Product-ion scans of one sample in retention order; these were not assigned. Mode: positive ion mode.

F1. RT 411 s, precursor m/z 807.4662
789.4741 6
788.4671 11
706.4138 4
704.4214 4
703.4144 8
677.3935 4
675.4929 3
578.3297 7
550.3411 5
549.3394 14
493.2751 6
450.2702 7
424.2587 3
412.2270 12
411.2240 43
408.2213 3
383.2293 7
339.2006 4
313.1577 15
312.1548 100
296.1972 7
84.0803 7

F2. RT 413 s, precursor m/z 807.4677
789.4699 5
788.4640 12
704.4161 5
703.4182 11
675.4876 4
578.3301 7
550.3442 8
549.3400 16
493.2766 8
450.2726 11
437.2649 4
424.2589 6
412.2259 12
411.2238 46
383.2266 4
350.2077 6
325.1881 4
313.1587 17
312.1560 100
296.1976 7
154.0850 4
84.0806 11

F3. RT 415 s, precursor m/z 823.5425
822.0319 5
821.5230 12
821.0248 19
820.5208 12
719.4570 6
691.5147 11
690.5106 38
689.5073 71
548.3471 16
449.2747 6
411.2280 6
351.2119 19
350.2081 100
312.1549 9
310.2127 16
239.1387 14
211.1444 5
183.1506 6
154.0849 36
140.0696 5
126.0905 8
84.0819 8

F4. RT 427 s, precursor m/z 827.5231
827.5239 100
704.5225 6
703.5259 9
351.2083 5
350.2061 8

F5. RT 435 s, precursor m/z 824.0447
719.4489 5
704.9790 3
691.5095 3
690.5137 15
689.5078 35
661.4207 3
549.3499 3
548.3446 9
449.2750 11
423.2965 3
351.2107 19
350.2078 100
312.1558 3
311.2156 3
310.2119 13
239.1387 19
211.1445 5
183.1500 3
154.0860 50
140.0714 5
126.0904 9
84.0807 6

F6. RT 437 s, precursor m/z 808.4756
791.4848 5
790.4855 9
705.4290 7
679.4153 4
620.3726 7
580.3440 6
550.3427 5
549.3410 11
525.3354 3
495.2947 4
450.2760 10
426.2714 4
412.2279 9
411.2224 47
410.2391 4
383.2295 3
339.2045 4
313.1587 16
312.1551 100
296.1953 7
184.0741 6
84.0795 5

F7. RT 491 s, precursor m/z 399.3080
399.3080 100
382.2750 10
355.2199 4
354.2791 6
338.2109 4
337.2045 24
319.1969 7
231.0808 8
175.0159 7

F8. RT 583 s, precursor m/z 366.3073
265.2714 18
264.2687 82
185.0753 7
184.0729 100
184.0180 5
124.9974 12
86.0978 10

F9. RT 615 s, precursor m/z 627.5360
627.5337 24
625.0354 23
624.0342 100
623.0308 5
542.0118 14
342.3074 8
341.3058 24
203.1763 8
131.0882 5

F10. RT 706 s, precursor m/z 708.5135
665.4592 15
664.4546 45
664.3892 5
663.4548 100
609.4008 8
608.3951 46
607.3903 97
553.3298 11
552.3322 24
551.3275 97
496.2715 35
495.2676 47
439.2035 9
203.0502 6

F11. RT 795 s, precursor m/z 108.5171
102.9550 18
101.9487 29
99.9478 100
97.0102 30
96.0066 42
90.9481 58
87.0056 19
72.9390 28
57.9374 46

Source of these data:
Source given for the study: food metagenome
Mass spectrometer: maXis
Preparation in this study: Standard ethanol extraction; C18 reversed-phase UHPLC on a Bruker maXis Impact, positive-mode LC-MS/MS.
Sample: method: C18 RP-UHPLC, positive mode, maXis Impact; extract: ethanol
Data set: GFOP - Food - Plate10 complex condiments
Tags: Global FoodOmics, GFOP, food, complex, condiment, metabolome
Accession: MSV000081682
